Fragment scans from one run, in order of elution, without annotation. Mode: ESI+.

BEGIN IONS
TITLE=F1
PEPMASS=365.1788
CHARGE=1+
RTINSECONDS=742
55.056 75
57.072 163
70.067 999
72.083 300
83.088 62
86.099 322
89.062 80
98.987 87
116.073 230
120.084 149
136.079 66
143.014 60
169.137 59
201.128 57
205.123 131
215.144 98
229.160 580
230.119 276
230.163 64
244.134 243
245.119 235
360.199 91
END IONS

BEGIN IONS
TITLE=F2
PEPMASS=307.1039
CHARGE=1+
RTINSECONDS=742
55.056 117
57.072 320
70.067 999
72.083 334
83.088 134
86.099 374
89.062 107
98.987 108
101.099 82
116.073 325
120.084 154
121.031 146
136.079 75
143.014 117
205.123 169
215.144 110
229.160 716
230.118 328
230.163 79
243.104 131
244.134 291
245.119 222
END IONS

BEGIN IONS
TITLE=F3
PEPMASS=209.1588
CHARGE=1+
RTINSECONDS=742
55.056 228
57.072 999
69.072 191
70.067 893
72.083 352
81.072 258
83.088 450
86.099 469
95.088 349
98.978 707
109.104 298
116.073 624
116.989 229
120.083 185
127.078 187
143.013 295
144.084 315
149.063 353
155.110 322
161.099 215
205.122 206
209.158 442
END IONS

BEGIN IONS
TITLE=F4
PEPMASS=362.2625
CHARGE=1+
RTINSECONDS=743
55.056 81
57.072 176
70.067 999
72.083 312
83.088 70
86.099 335
89.062 80
98.987 80
104.056 53
116.074 215
120.084 138
136.079 62
143.014 60
183.153 53
205.123 120
215.144 99
229.160 503
230.119 277
230.163 56
244.135 223
245.119 233
360.199 96
END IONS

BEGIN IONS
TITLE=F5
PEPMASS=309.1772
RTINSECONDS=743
55.056 126
57.072 335
70.067 999
72.083 352
83.088 139
85.031 94
86.099 376
89.062 100
98.987 110
101.099 82
116.074 345
118.089 75
120.084 171
121.031 178
143.014 114
205.123 143
215.144 110
229.160 591
230.119 310
243.105 120
244.134 263
245.119 246
END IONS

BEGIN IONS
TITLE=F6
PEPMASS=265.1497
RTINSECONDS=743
57.072 192
70.067 373
72.083 138
83.088 97
85.031 71
86.099 163
116.073 174
120.084 70
121.031 89
143.014 75
149.063 95
205.122 72
223.068 161
225.048 999
226.047 152
227.027 163
229.159 297
230.118 173
237.084 112
243.104 109
244.134 145
245.118 137
END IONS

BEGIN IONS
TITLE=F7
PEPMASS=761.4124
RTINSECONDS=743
70.067 999
71.071 46
72.083 161
84.047 61
86.099 166
98.062 37
101.073 53
110.074 62
115.089 43
120.083 120
136.079 34
155.085 43
169.137 106
183.153 63
197.133 33
215.143 34
217.138 39
226.123 58
229.159 109
230.118 71
244.134 49
245.118 95
END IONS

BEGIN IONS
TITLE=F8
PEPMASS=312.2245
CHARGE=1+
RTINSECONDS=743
55.056 103
57.072 321
70.067 999
72.083 369
83.088 135
85.031 124
86.099 392
89.062 100
98.987 91
101.062 78
116.073 328
120.084 168
121.031 192
143.014 97
205.123 143
215.144 132
221.122 86
229.160 564
230.118 352
243.104 106
244.134 276
245.118 316
END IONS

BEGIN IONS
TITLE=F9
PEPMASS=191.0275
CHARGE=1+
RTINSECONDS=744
57.072 454
67.056 97
69.072 123
70.067 401
71.051 112
72.083 151
81.072 148
83.088 174
85.031 122
86.099 219
95.088 179
98.978 999
109.104 168
116.073 269
116.989 336
121.104 104
149.063 109
149.099 161
155.110 251
158.157 158
161.099 133
173.121 137
END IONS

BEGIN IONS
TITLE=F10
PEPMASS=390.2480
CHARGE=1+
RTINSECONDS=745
57.072 61
70.067 999
72.083 313
86.099 332
89.062 61
104.056 60
110.074 50
116.073 202
118.089 64
120.084 170
136.079 77
169.137 48
183.153 64
205.123 146
215.144 127
229.160 398
230.118 343
244.134 229
245.118 332
323.178 55
344.189 62
360.199 97
END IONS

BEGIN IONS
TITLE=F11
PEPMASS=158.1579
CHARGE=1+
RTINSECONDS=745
56.967 49
57.072 132
67.056 50
69.072 60
70.067 100
71.051 43
81.072 70
83.088 59
86.099 64
93.072 41
95.088 93
98.978 999
101.011 43
107.088 46
109.104 99
116.073 89
116.989 254
132.961 40
149.026 85
149.099 76
155.110 117
158.157 98
END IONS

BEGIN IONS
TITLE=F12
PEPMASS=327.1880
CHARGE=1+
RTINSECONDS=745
57.072 167
70.067 999
72.083 376
86.099 394
89.062 85
101.062 73
104.055 64
109.104 64
116.073 324
118.089 84
120.084 182
121.031 222
136.079 84
155.110 87
173.121 76
205.123 179
215.144 170
229.160 514
230.118 464
244.134 282
245.118 513
307.103 85
END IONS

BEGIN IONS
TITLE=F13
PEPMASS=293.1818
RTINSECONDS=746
57.072 258
70.067 999
72.083 410
81.072 86
86.099 425
89.062 92
95.088 100
109.104 103
116.073 384
118.089 104
120.084 183
121.031 236
136.079 88
155.110 145
173.121 140
205.123 270
215.144 162
225.048 134
229.160 643
230.118 579
244.134 290
245.118 534
END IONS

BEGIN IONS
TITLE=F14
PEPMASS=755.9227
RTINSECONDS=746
70.067 999
71.071 45
72.083 171
84.047 61
86.099 191
98.063 37
101.073 58
110.074 62
115.089 45
120.084 121
126.058 32
136.079 35
155.085 39
169.137 52
183.153 69
215.144 37
217.138 40
226.123 58
229.159 70
230.118 83
244.134 45
245.118 131
END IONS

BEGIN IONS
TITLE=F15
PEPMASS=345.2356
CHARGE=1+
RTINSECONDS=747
57.072 99
70.067 999
72.083 364
86.099 379
89.062 74
101.062 59
104.056 64
116.073 262
118.089 78
120.084 183
121.031 152
133.089 57
136.079 83
183.153 62
200.144 59
205.123 218
215.144 147
229.160 464
230.119 499
244.134 224
245.119 488
323.178 71
END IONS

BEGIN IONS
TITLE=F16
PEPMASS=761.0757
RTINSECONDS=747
56.052 27
70.067 999
71.071 44
72.083 167
84.047 57
86.099 181
98.063 39
101.074 58
104.056 28
110.074 61
115.089 42
120.084 119
126.058 31
136.079 36
155.085 32
169.137 34
183.153 46
226.123 40
229.160 43
230.118 53
244.134 28
245.118 86
END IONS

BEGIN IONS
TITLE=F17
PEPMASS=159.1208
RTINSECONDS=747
57.072 104
67.056 61
69.072 68
70.067 106
71.051 60
81.072 69
86.099 66
93.072 59
95.088 98
98.978 999
101.011 49
107.088 51
109.104 128
116.073 82
116.988 248
117.072 422
121.067 55
131.088 52
149.026 84
149.099 127
155.110 169
159.120 254
END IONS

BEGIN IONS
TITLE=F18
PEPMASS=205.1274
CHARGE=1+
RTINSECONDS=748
57.072 577
69.072 232
70.067 846
71.051 242
72.083 345
81.072 253
83.088 219
86.099 463
95.088 348
98.978 647
109.104 404
116.073 515
116.989 226
135.083 284
149.063 202
149.099 523
155.110 703
159.084 385
173.121 414
177.095 266
177.131 200
205.127 999
END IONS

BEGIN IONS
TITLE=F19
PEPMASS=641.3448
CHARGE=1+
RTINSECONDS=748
70.067 999
71.071 41
72.083 220
84.047 53
86.099 226
101.073 53
110.074 57
115.089 38
116.073 53
120.084 133
136.079 52
155.085 40
169.137 34
183.153 65
215.144 47
217.138 36
226.123 54
229.159 89
230.118 119
244.134 60
245.118 163
360.199 40
END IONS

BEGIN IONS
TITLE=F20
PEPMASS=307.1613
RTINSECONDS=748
57.072 161
70.067 999
72.083 370
86.099 408
89.062 82
95.088 77
98.978 72
109.104 87
116.073 331
118.089 88
120.084 185
121.031 69
136.079 82
155.110 136
173.121 136
195.104 74
205.123 188
215.144 181
229.160 499
230.119 542
244.134 228
245.119 589
END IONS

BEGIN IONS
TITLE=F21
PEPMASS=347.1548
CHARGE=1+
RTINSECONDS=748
57.072 89
70.067 999
72.083 371
86.099 364
89.062 70
98.978 53
104.056 62
116.073 259
118.089 68
120.084 178
136.079 70
173.121 53
183.153 59
205.123 194
215.144 143
229.160 414
230.118 554
244.134 195
245.118 510
246.122 54
323.178 61
344.189 83
END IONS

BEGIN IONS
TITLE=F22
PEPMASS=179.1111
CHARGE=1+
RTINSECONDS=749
57.072 157
70.067 203
81.072 93
86.099 116
95.088 121
98.978 999
105.072 130
109.104 167
116.073 133
116.989 218
117.072 972
118.076 107
133.068 236
135.083 129
149.099 203
155.110 229
159.084 156
159.120 424
161.099 104
177.095 110
177.131 99
179.110 140
END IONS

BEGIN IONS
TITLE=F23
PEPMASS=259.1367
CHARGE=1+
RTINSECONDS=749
57.072 179
70.067 537
72.083 229
86.099 245
95.088 91
109.104 104
116.073 239
120.084 117
155.110 167
173.121 137
205.125 158
215.144 93
223.068 164
225.048 999
226.047 202
227.027 170
227.045 109
229.159 295
230.118 384
237.084 153
244.134 118
245.118 327
END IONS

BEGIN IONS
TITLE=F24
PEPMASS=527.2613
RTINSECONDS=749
70.067 999
71.071 44
72.083 295
84.047 44
86.099 269
89.062 41
101.074 51
104.055 43
110.074 59
116.073 88
120.084 137
136.079 61
183.153 78
205.123 60
215.144 76
217.138 46
226.123 56
229.159 154
230.118 284
244.134 94
245.118 248
360.199 64
END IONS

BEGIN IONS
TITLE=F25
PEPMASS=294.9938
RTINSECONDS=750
57.072 221
70.067 999
72.083 439
86.099 406
89.062 88
95.088 100
98.978 91
109.104 113
116.073 352
118.089 101
120.084 186
155.110 169
173.121 164
179.111 106
205.123 231
215.144 165
229.160 508
230.118 991
231.122 95
244.134 215
245.118 610
292.996 99
END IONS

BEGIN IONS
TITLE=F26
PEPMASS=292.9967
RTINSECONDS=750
57.072 221
70.067 964
72.083 423
86.099 396
89.062 96
95.088 102
98.978 90
109.104 122
116.073 336
118.089 96
120.084 166
155.110 162
173.121 157
179.111 114
205.123 208
215.144 155
229.160 461
230.118 999
231.122 95
244.134 203
245.118 619
292.996 88
END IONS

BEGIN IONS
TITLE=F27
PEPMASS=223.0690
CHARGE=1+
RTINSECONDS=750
57.072 199
70.067 304
72.083 128
86.099 145
98.978 127
107.052 145
109.104 92
116.073 156
135.084 198
149.099 228
155.110 209
159.084 413
173.121 186
177.095 232
177.131 181
179.111 203
187.116 142
195.142 99
205.127 999
206.130 121
209.158 432
223.068 207
END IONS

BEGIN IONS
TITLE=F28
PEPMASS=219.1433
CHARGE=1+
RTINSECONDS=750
57.072 258
70.067 389
72.083 161
86.099 203
95.088 128
98.978 195
107.052 174
109.104 143
116.073 195
135.083 258
149.099 269
155.110 284
159.084 445
173.121 170
177.095 261
177.131 198
179.110 257
187.116 162
195.142 113
205.126 999
206.130 135
209.158 526
END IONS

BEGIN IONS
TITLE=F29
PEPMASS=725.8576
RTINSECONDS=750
70.067 999
71.071 44
72.083 268
84.047 51
86.099 231
98.062 32
101.073 49
110.074 49
115.089 36
120.084 101
136.079 48
155.085 56
183.153 75
215.143 34
217.138 39
226.123 45
229.159 52
230.118 138
244.134 38
245.118 107
337.230 27
360.198 32
END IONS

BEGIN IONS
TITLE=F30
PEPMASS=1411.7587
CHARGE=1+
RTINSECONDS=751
120.084 329
155.085 480
183.153 655
211.149 183
217.138 344
226.124 332
230.119 470
245.119 342
245.134 282
252.140 292
337.231 819
340.169 243
342.189 169
365.226 655
383.237 180
583.336 248
594.338 999
595.341 317
609.353 328
827.448 328
838.464 379
839.467 182
END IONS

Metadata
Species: Buttiauxella noackiae
Acquired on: Q Exactive
Preparation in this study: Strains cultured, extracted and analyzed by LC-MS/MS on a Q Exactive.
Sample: strain: NSW 11
Title: Tiny Earth JGI strains Batch 1
